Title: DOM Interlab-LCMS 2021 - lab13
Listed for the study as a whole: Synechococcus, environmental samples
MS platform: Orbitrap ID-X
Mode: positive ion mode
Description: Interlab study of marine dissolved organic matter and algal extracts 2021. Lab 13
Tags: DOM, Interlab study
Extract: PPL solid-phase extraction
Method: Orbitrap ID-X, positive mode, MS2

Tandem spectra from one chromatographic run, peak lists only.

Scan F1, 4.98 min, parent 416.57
**big peaks [> 50 %]** 381.50, 416.62, 363.47
**mid-size peaks [15–50 %]** 399.52, 353.47, 335.44, 363.50, 416.59, 381.53, 289.39, 317.42, 345.48, 307.42, 321.42, 399.56, 239.39, 416.66
**small peaks [≤ 15 %]** 331.41

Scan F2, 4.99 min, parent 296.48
**big peaks [> 50 %]** 103.14
**mid-size peaks [15–50 %]** 89.15, 296.48, 87.13, 279.42, 296.52, 131.20, 251.40, 133.22, 296.46, 175.27
**small peaks [≤ 15 %]** 147.21, 191.28, 177.29, 59.11, 296.44, 278.45, 69.10

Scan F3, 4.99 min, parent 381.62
**big peaks [> 50 %]** 381.62
**mid-size peaks [15–50 %]** 105.17, 246.43
**small peaks [≤ 15 %]** 119.20, 229.39, 381.54, 109.21, 201.36, 381.58, 95.18, 211.36, 145.25, 118.17, 169.27, 247.43, 364.50

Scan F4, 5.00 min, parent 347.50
**big peaks [> 50 %]** 315.45
**mid-size peaks [15–50 %]** 347.50, 241.34
**small peaks [≤ 15 %]** 316.45, 242.34, 347.55, 347.47, 287.42, 283.39, 255.37, 273.39, 214.32, 227.34, 207.27, 330.47, 329.48

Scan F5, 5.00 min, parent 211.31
**big peaks [> 50 %]** 151.23, 109.17, 153.21
**mid-size peaks [15–50 %]** 165.25, 169.25, 123.20, 193.28, 211.31, 111.15, 81.15
**small peaks [≤ 15 %]** 79.13, 133.20, 147.23, 55.07, 105.17, 95.18, 91.14, 129.08

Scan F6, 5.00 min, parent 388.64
**big peaks [> 50 %]** 89.15, 133.22, 371.60
**mid-size peaks [15–50 %]** 177.29
**small peaks [≤ 15 %]** 372.60, 327.53, 283.46, 87.13, 221.36, 134.22, 388.64, 90.15, 388.60, 173.54, 178.29, 239.39

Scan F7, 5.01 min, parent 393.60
**big peaks [> 50 %]** 393.60
**small peaks [≤ 15 %]** 393.56, 393.63, 375.53, 361.50, 393.52, 376.51, 173.54, 377.51, 375.49, 376.55, 352.49, 333.47, 86.18, 330.46, 348.49

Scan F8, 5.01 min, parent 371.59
**big peaks [> 50 %]** 89.15, 133.22
**mid-size peaks [15–50 %]** 177.29
**small peaks [≤ 15 %]** 371.60, 337.46, 130.22, 291.41, 355.49, 87.13, 319.43, 354.47, 129.18, 273.38, 337.43, 101.16, 355.45

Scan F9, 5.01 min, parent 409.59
**big peaks [> 50 %]** 409.59
**mid-size peaks [15–50 %]** 409.56, 391.54, 392.53
**small peaks [≤ 15 %]** 377.51, 392.56, 173.54, 346.47, 409.64, 393.55, 349.49, 375.48, 359.48, 136.21, 364.50, 331.46, 127.16, 409.67

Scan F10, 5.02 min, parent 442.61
**big peaks [> 50 %]** 407.54, 425.57, 389.51, 442.61, 361.49
**mid-size peaks [15–50 %]** 379.51, 407.50, 343.46, 173.54, 407.57, 408.54, 425.53, 347.46, 301.41, 315.44, 379.48, 371.48, 389.47

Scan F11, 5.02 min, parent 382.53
**big peaks [> 50 %]** 382.62
**mid-size peaks [15–50 %]** 382.57
**small peaks [≤ 15 %]** 105.17, 247.43, 230.39, 382.53, 106.18, 119.20, 365.50, 365.49, 364.50, 347.46, 246.43, 301.41, 319.43, 215.32, 85.11

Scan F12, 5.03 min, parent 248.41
**big peaks [> 50 %]** 248.41
**mid-size peaks [15–50 %]** 248.37
**small peaks [≤ 15 %]** 248.45, 230.35, 248.34, 202.32, 96.18, 157.24, 188.29, 148.22, 230.38, 97.16, 216.32, 113.17, 202.36, 59.11, 85.04, 126.11

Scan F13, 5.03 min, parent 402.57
**big peaks [> 50 %]** 369.48, 351.46, 323.43, 341.46
**mid-size peaks [15–50 %]** 305.40, 309.40, 351.49, 369.52, 387.54, 387.51, 263.35, 291.38, 277.38, 337.43, 319.40, 373.51, 205.29, 369.45

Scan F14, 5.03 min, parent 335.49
**big peaks [> 50 %]** 303.43, 335.49
**mid-size peaks [15–50 %]** 335.53, 335.46, 229.32
**small peaks [≤ 15 %]** 304.44, 317.46, 230.33, 271.38, 243.35, 318.45, 335.57, 275.41, 303.40, 173.55, 120.20

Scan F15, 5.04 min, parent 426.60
**big peaks [> 50 %]** 391.53, 426.63, 409.56, 345.48, 426.60, 391.49, 409.52
**mid-size peaks [15–50 %]** 373.50, 426.56, 173.54, 408.57, 345.44, 363.50, 363.47, 408.54, 410.55, 377.46, 373.46

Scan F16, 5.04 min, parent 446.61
**big peaks [> 50 %]** 411.54, 446.66, 393.51, 365.49
**mid-size peaks [15–50 %]** 446.63, 429.56, 383.51, 351.46, 393.54, 347.46, 333.43, 411.57, 375.48, 379.48, 446.60, 446.70, 411.50, 337.46

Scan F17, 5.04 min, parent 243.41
**big peaks [> 50 %]** 130.21, 70.13
**mid-size peaks [15–50 %]** 86.18, 243.41
**small peaks [≤ 15 %]** 146.26, 167.24, 197.37, 243.35

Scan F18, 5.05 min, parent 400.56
**big peaks [> 50 %]** 365.49, 400.62, 365.52, 319.43, 383.51, 347.46
**mid-size peaks [15–50 %]** 337.46, 347.49, 355.55, 400.55, 305.40, 287.38, 301.41, 365.45, 337.43, 273.38, 291.41, 319.40

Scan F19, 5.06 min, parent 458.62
**big peaks [> 50 %]** 423.55, 441.58, 405.52
**mid-size peaks [15–50 %]** 377.50, 423.58, 405.56, 395.53, 173.54, 458.64, 458.62, 458.68, 359.47, 363.47, 391.49, 345.44, 409.52, 424.55
**small peaks [≤ 15 %]** 423.51

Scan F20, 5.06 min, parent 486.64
**big peaks [> 50 %]** 451.61, 451.57, 433.58, 486.68, 433.54
**mid-size peaks [15–50 %]** 469.64, 423.55, 387.53, 415.55, 405.56, 469.60, 452.57, 405.52, 387.49, 437.54, 111.15, 359.47, 373.46

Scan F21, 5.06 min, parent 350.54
**big peaks [> 50 %]** 350.54
**mid-size peaks [15–50 %]** 350.58, 350.51, 333.47
**small peaks [≤ 15 %]** 319.45, 350.47, 291.42, 277.39, 182.26, 332.44, 309.45, 291.46, 332.52, 301.42, 310.44, 332.48, 350.43

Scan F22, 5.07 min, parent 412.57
**big peaks [> 50 %]** 377.50, 395.53, 412.61, 412.57
**mid-size peaks [15–50 %]** 359.47, 412.64, 331.45, 349.47, 394.54, 377.53, 359.51, 396.52, 412.53, 378.50, 377.46, 331.48, 243.34

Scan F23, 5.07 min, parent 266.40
**big peaks [> 50 %]** 248.37
**mid-size peaks [15–50 %]** 266.37, 266.40, 266.44, 266.48
**small peaks [≤ 15 %]** 234.34, 248.34, 206.32, 234.31, 97.17, 216.32, 188.29, 206.29, 139.18, 195.28, 174.26, 220.35, 266.33

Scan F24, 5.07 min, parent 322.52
**big peaks [> 50 %]** 322.52
**mid-size peaks [15–50 %]** 322.56, 322.48, 291.42
**small peaks [≤ 15 %]** 59.12, 322.45, 305.45, 262.23, 273.39, 306.44, 304.42, 263.40, 120.20, 205.14, 305.42, 304.46, 291.39, 231.34

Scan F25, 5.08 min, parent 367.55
**big peaks [> 50 %]** 367.55
**mid-size peaks [15–50 %]** 233.36, 350.58
**small peaks [≤ 15 %]** 367.51, 349.49, 350.47, 335.46, 367.59, 173.54, 351.49, 350.51, 290.39, 204.38, 333.46, 260.46, 234.36, 327.40, 127.16

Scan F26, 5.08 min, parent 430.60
**big peaks [> 50 %]** 395.53, 377.50, 413.55
**mid-size peaks [15–50 %]** 349.47, 395.49, 331.45, 430.59, 430.65, 367.50, 335.45, 317.42, 303.42, 430.62, 367.47, 144.21, 359.47, 349.44, 335.41

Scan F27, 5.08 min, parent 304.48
**big peaks [> 50 %]** 304.49, 304.46
**mid-size peaks [15–50 %]** 127.20, 169.25, 139.25, 103.14, 185.30, 101.16, 167.27, 165.25, 304.53
**small peaks [≤ 15 %]** 121.22, 269.40, 109.17, 111.15, 125.18, 251.38, 151.14

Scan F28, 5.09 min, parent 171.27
**big peaks [> 50 %]** 135.21, 153.24, 93.16, 107.19
**mid-size peaks [15–50 %]** 95.14, 111.19, 83.17, 79.13, 55.11
**small peaks [≤ 15 %]** 67.12, 55.07, 91.14, 117.19, 71.12, 125.22, 83.13, 171.27, 85.11

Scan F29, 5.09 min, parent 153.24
**big peaks [> 50 %]** 93.16, 135.21, 153.24, 107.19, 95.14
**mid-size peaks [15–50 %]** 79.13, 67.12, 111.19, 91.14, 55.07, 83.17
**small peaks [≤ 15 %]** 55.11, 71.12, 83.13, 117.19, 109.17, 125.18

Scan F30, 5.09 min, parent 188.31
**big peaks [> 50 %]** 153.24, 135.21
**mid-size peaks [15–50 %]** 171.27, 93.16, 107.19
**small peaks [≤ 15 %]** 111.19, 95.14, 83.17, 79.13, 117.19, 55.07, 83.13, 125.22, 91.14, 67.12, 188.29, 55.11

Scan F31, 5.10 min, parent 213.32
**big peaks [> 50 %]** 99.14, 91.14, 177.27
**mid-size peaks [15–50 %]** 95.14, 149.24, 195.30, 71.12, 135.21, 131.22
**small peaks [≤ 15 %]** 93.16, 213.32, 107.19, 159.24, 97.16, 117.19, 105.17, 81.11, 55.07

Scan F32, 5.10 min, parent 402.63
**big peaks [> 50 %]** 103.14, 89.15
**mid-size peaks [15–50 %]** 133.22, 385.59, 87.13, 402.63, 402.59, 177.29
**small peaks [≤ 15 %]** 367.50, 131.20, 147.21, 349.47, 367.47, 386.59, 235.35, 321.45, 175.27

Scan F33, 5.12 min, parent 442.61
**big peaks [> 50 %]** 407.54, 425.57, 389.51
**mid-size peaks [15–50 %]** 442.61, 361.49, 442.64, 379.52, 407.50, 343.46, 347.46, 407.57, 315.44, 425.53, 371.48, 363.62, 375.48, 408.54
**small peaks [≤ 15 %]** 389.47

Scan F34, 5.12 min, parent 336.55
**big peaks [> 50 %]** 336.55
**mid-size peaks [15–50 %]** 336.51
**small peaks [≤ 15 %]** 336.48, 319.45, 277.39, 305.42, 336.44, 167.24, 318.45, 318.52, 232.33, 336.59, 305.45, 319.48, 291.42, 276.40, 268.32

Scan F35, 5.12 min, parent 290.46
**big peaks [> 50 %]** 290.46
**mid-size peaks [15–50 %]** 290.50, 84.16
**small peaks [≤ 15 %]** 144.24, 169.25, 290.43, 230.36, 127.20, 290.44, 273.39, 227.35, 101.16, 245.37, 158.27, 139.25, 142.17, 147.20, 115.15

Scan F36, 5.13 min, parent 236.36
**big peaks [> 50 %]** 236.40
**mid-size peaks [15–50 %]** 218.37
**small peaks [≤ 15 %]** 236.36, 204.30, 114.20, 176.28, 236.44, 208.38, 152.26, 194.35, 96.18, 105.17, 95.18, 190.31, 119.20, 190.35, 236.29

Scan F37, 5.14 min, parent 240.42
**big peaks [> 50 %]** 59.11, 103.18
**mid-size peaks [15–50 %]** 147.25
**small peaks [≤ 15 %]** 223.38, 208.27, 240.32, 240.43, 89.15, 133.22, 240.36, 181.27, 240.42, 222.33, 240.40

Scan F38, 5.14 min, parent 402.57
**big peaks [> 50 %]** 103.14, 89.15, 402.63, 385.59, 367.50, 133.22
**mid-size peaks [15–50 %]** 402.59, 367.47, 87.13, 349.47, 321.42, 402.56, 349.44, 385.49, 321.45, 339.44, 293.39, 353.44

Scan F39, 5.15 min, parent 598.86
**big peaks [> 50 %]** 184.28
**mid-size peaks [15–50 %]** 142.23, 216.34, 102.19, 173.54
**small peaks [≤ 15 %]** 124.20, 125.18, 185.28, 170.25, 598.83, 110.17, 166.25, 202.31, 545.71, 563.74, 298.50, 127.16, 180.28

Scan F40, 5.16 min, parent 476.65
**big peaks [> 50 %]** 476.67, 476.70, 441.58, 423.55
**mid-size peaks [15–50 %]** 441.61, 423.58, 459.60, 476.74, 405.52, 395.52, 405.56, 377.50, 459.63, 363.47, 458.64, 381.50, 89.15, 476.64

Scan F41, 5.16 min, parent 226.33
**big peaks [> 50 %]** 226.40
**mid-size peaks [15–50 %]** 85.04, 173.54, 162.17, 226.33, 226.37, 118.10, 166.25, 166.32, 144.14, 194.27
**small peaks [≤ 15 %]** 124.20, 180.35, 208.34, 93.16, 194.35, 180.28, 166.29

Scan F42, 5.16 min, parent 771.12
**big peaks [> 50 %]** 173.55, 771.12
**mid-size peaks [15–50 %]** 344.52, 173.54
**small peaks [≤ 15 %]** 126.18, 594.79, 243.86, 332.54, 379.52, 272.21, 196.93, 125.38, 93.18, 99.93, 85.43, 90.73, 89.60

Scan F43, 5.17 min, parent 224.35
**big peaks [> 50 %]** 224.42
**mid-size peaks [15–50 %]** 224.35, 114.08, 93.16, 224.39
**small peaks [≤ 15 %]** 165.22, 160.13, 132.10, 121.18, 206.32, 142.10, 224.31, 79.13, 178.30, 91.14, 164.27, 164.23, 58.12

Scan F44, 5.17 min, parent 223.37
**big peaks [> 50 %]** 59.11, 114.08
**mid-size peaks [15–50 %]** 103.18, 142.10, 223.37, 223.40, 223.33, 205.30, 160.13, 173.54, 177.27, 163.24, 121.18, 93.16, 223.32
**small peaks [≤ 15 %]** 132.10, 164.23, 163.20

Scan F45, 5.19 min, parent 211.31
**big peaks [> 50 %]** 165.25, 193.28
**mid-size peaks [15–50 %]** 147.23, 111.15, 151.23, 211.31, 119.20, 95.14, 83.13, 105.17
**small peaks [≤ 15 %]** 55.07, 109.17, 183.28, 123.20, 137.23, 175.25, 91.14, 123.17

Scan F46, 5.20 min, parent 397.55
**big peaks [> 50 %]** 397.59, 380.51, 397.56, 363.50, 363.47
**mid-size peaks [15–50 %]** 381.50, 381.53, 173.54, 379.52, 365.50, 345.48, 317.42, 362.49, 334.46, 397.63, 317.45

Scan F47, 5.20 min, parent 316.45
**big peaks [> 50 %]** 316.50
**mid-size peaks [15–50 %]** 316.47
**small peaks [≤ 15 %]** 316.54, 281.38, 275.41, 299.41, 86.18, 253.36, 242.38, 88.16, 235.33, 281.42, 199.38, 130.22, 256.37, 263.35

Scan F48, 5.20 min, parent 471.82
**big peaks [> 50 %]** 471.82
**mid-size peaks [15–50 %]** 455.70
**small peaks [≤ 15 %]** 358.63, 437.58, 228.39, 89.15, 419.55, 114.20, 341.58, 227.40, 453.79, 133.22, 437.54, 245.43, 455.61, 391.53, 87.13, 340.60

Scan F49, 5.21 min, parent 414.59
**big peaks [> 50 %]** 379.51, 379.48, 361.49, 397.54, 333.46
**mid-size peaks [15–50 %]** 397.51, 351.46, 414.59, 187.25, 333.43, 351.49, 361.45, 414.64, 315.44, 155.19, 127.16, 343.46, 273.38

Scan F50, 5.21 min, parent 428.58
**big peaks [> 50 %]** 395.53, 377.50, 413.55
**mid-size peaks [15–50 %]** 349.47, 367.50, 331.45, 335.44, 317.42, 395.49, 303.42, 396.53, 363.47, 289.39, 359.47, 173.54, 395.56
**small peaks [≤ 15 %]** 377.46, 381.46

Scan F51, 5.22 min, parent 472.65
**big peaks [> 50 %]** 472.83, 455.70, 437.58
**mid-size peaks [15–50 %]** 89.15, 472.68, 419.55, 133.22, 437.54, 391.53, 455.61, 87.13, 99.14, 437.61, 111.15, 359.47, 173.54, 373.50, 419.58

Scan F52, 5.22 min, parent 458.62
**big peaks [> 50 %]** 425.57, 407.54, 443.59
**mid-size peaks [15–50 %]** 379.51, 425.53, 361.49, 347.46, 389.51, 365.49, 379.48, 393.51, 407.57, 375.48, 397.54, 283.46, 407.50, 397.51, 365.45

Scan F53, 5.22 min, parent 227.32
**big peaks [> 50 %]** 167.24, 107.16
**mid-size peaks [15–50 %]** 153.21
**small peaks [≤ 15 %]** 139.21, 121.18, 227.40, 149.21, 173.54, 181.27, 93.16, 125.18, 79.13, 55.07, 227.36, 227.32, 195.26, 135.18, 95.14

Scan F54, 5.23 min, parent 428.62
**big peaks [> 50 %]** 393.51, 393.54, 411.54, 375.52, 375.48
**mid-size peaks [15–50 %]** 365.49, 347.46, 428.58, 411.57, 428.61, 347.49, 333.43, 394.51, 301.41, 329.47, 379.48
**small peaks [≤ 15 %]** 193.24, 169.22

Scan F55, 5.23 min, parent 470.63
**big peaks [> 50 %]** 435.56, 435.60, 453.59, 470.67, 389.51, 417.57
**mid-size peaks [15–50 %]** 417.53, 407.54, 470.63, 436.56, 452.61, 371.48, 399.50, 453.63, 375.48, 389.55, 470.70, 343.46

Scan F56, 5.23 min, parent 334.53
**big peaks [> 50 %]** 334.53
**small peaks [≤ 15 %]** 316.50, 334.50, 334.57, 182.30, 176.32, 303.43, 334.46, 288.48, 317.51, 317.46, 334.43, 275.41, 173.54, 190.35, 334.48

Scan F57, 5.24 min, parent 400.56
**big peaks [> 50 %]** 365.48, 383.51, 347.46, 319.43, 400.61
**mid-size peaks [15–50 %]** 337.46, 400.55, 365.52, 305.40, 347.49, 259.35, 301.41, 273.38, 382.53, 287.38, 351.46, 365.45
**small peaks [≤ 15 %]** 319.40

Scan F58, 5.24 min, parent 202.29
**big peaks [> 50 %]** 160.23
**mid-size peaks [15–50 %]** 202.29
**small peaks [≤ 15 %]** 170.23, 143.21, 202.36, 156.24, 145.20, 142.21, 144.19, 184.26, 174.26, 202.32, 115.17, 117.17, 132.21, 158.25

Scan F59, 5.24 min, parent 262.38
**big peaks [> 50 %]** 218.32
**mid-size peaks [15–50 %]** 221.29, 235.36, 203.27, 69.14, 86.18, 150.19, 149.18
**small peaks [≤ 15 %]** 220.29, 217.31, 70.14, 202.26, 200.29, 174.28, 87.19, 217.33, 175.24, 168.24

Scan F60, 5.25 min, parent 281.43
**big peaks [> 50 %]** 180.28, 120.20
**mid-size peaks [15–50 %]** 74.13, 281.43, 281.47, 221.35
**small peaks [≤ 15 %]** 249.37, 281.54, 84.16, 56.11, 264.38, 263.40, 203.32, 84.13, 121.18, 58.12

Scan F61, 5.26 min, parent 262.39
**big peaks [> 50 %]** 262.38
**mid-size peaks [15–50 %]** 217.31, 220.29, 202.26, 234.36
**small peaks [≤ 15 %]** 149.18, 69.14, 86.18, 199.28, 174.24, 216.33, 173.28, 148.20, 167.24, 262.44, 147.20, 105.15, 131.15

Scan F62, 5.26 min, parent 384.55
**big peaks [> 50 %]** 351.49, 351.46, 369.48, 323.43, 305.44, 333.46
**mid-size peaks [15–50 %]** 305.40, 369.52, 333.43, 287.41, 291.37, 277.38, 263.35, 368.50, 259.35, 273.38, 327.41, 231.29

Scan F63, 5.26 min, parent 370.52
**big peaks [> 50 %]** 337.46, 355.49
**mid-size peaks [15–50 %]** 319.43, 291.41, 129.18, 337.43, 309.44, 70.13, 117.17, 309.40, 277.38, 89.15, 228.39, 305.40, 105.17, 355.45, 103.14, 277.35

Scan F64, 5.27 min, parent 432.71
**big peaks [> 50 %]** 89.15, 133.22, 415.67
**mid-size peaks [15–50 %]** 177.29
**small peaks [≤ 15 %]** 416.67, 432.71, 87.13, 221.36, 371.60, 327.53, 134.22, 90.15, 283.46, 131.20, 239.39, 178.29, 130.22, 265.43

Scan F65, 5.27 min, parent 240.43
**big peaks [> 50 %]** 240.43
**mid-size peaks [15–50 %]** 84.16, 240.32
**small peaks [≤ 15 %]** 208.27, 240.34, 184.21, 59.11, 240.36, 163.24, 240.40, 103.18, 180.28, 222.33, 180.24, 181.27, 166.32, 223.32, 177.27

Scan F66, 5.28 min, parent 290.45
**big peaks [> 50 %]** 169.25
**mid-size peaks [15–50 %]** 227.35, 127.20, 290.46, 109.17, 101.16, 139.25
**small peaks [≤ 15 %]** 167.27, 111.15, 290.45, 121.22, 185.30, 273.40, 123.20, 290.50, 255.38

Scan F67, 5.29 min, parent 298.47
**big peaks [> 50 %]** 298.47
**mid-size peaks [15–50 %]** 281.42, 298.50, 280.44, 184.29
**small peaks [≤ 15 %]** 263.39, 210.39, 298.42, 280.40, 135.21, 266.41, 248.39, 170.26, 281.38, 280.47, 235.33, 266.33

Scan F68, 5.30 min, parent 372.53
**big peaks [> 50 %]** 86.18, 185.35, 162.24, 339.44
**mid-size peaks [15–50 %]** 72.15, 339.48, 357.47, 215.35, 321.45, 311.42, 243.37, 213.37, 321.42, 293.39, 173.54, 279.36

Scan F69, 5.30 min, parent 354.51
**big peaks [> 50 %]** 354.58, 354.54
**mid-size peaks [15–50 %]** 294.46, 354.51, 354.62, 102.16
**small peaks [≤ 15 %]** 319.43, 336.48, 337.46, 291.41, 337.48, 336.44, 173.54, 322.45, 319.47, 354.47

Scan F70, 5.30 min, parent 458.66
**big peaks [> 50 %]** 423.55, 423.58, 405.52, 405.56, 377.50, 441.58
**mid-size peaks [15–50 %]** 395.53, 458.65, 458.68, 424.55, 363.47, 359.51, 345.44, 387.53, 377.53, 317.42, 442.58
**small peaks [≤ 15 %]** 423.51

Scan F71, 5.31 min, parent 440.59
**big peaks [> 50 %]** 405.52, 423.55, 440.59, 440.63, 405.56, 423.59
**mid-size peaks [15–50 %]** 377.50, 387.53, 440.66, 422.56, 359.47, 387.49, 173.54, 359.50, 408.53, 422.60, 406.56, 373.46

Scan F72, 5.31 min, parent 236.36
**big peaks [> 50 %]** 236.36, 236.40, 204.30, 176.28
**mid-size peaks [15–50 %]** 236.44, 236.33, 161.24
**small peaks [≤ 15 %]** 147.21, 176.25, 218.37, 59.11, 195.28, 218.33, 148.22, 204.27, 218.30, 110.07, 146.85

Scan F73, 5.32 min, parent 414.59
**big peaks [> 50 %]** 216.34, 202.31, 381.50
**mid-size peaks [15–50 %]** 399.52, 363.47, 381.53, 123.24, 353.47, 335.44, 363.50, 321.42, 399.56, 317.42, 159.22, 275.36, 293.39

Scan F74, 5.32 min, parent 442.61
**big peaks [> 50 %]** 409.55, 391.53, 409.52, 427.58
**mid-size peaks [15–50 %]** 363.50, 391.49, 427.55, 345.48, 331.45, 363.47, 381.50, 349.47, 373.50, 377.50, 349.44, 410.56, 377.46
**small peaks [≤ 15 %]** 331.41
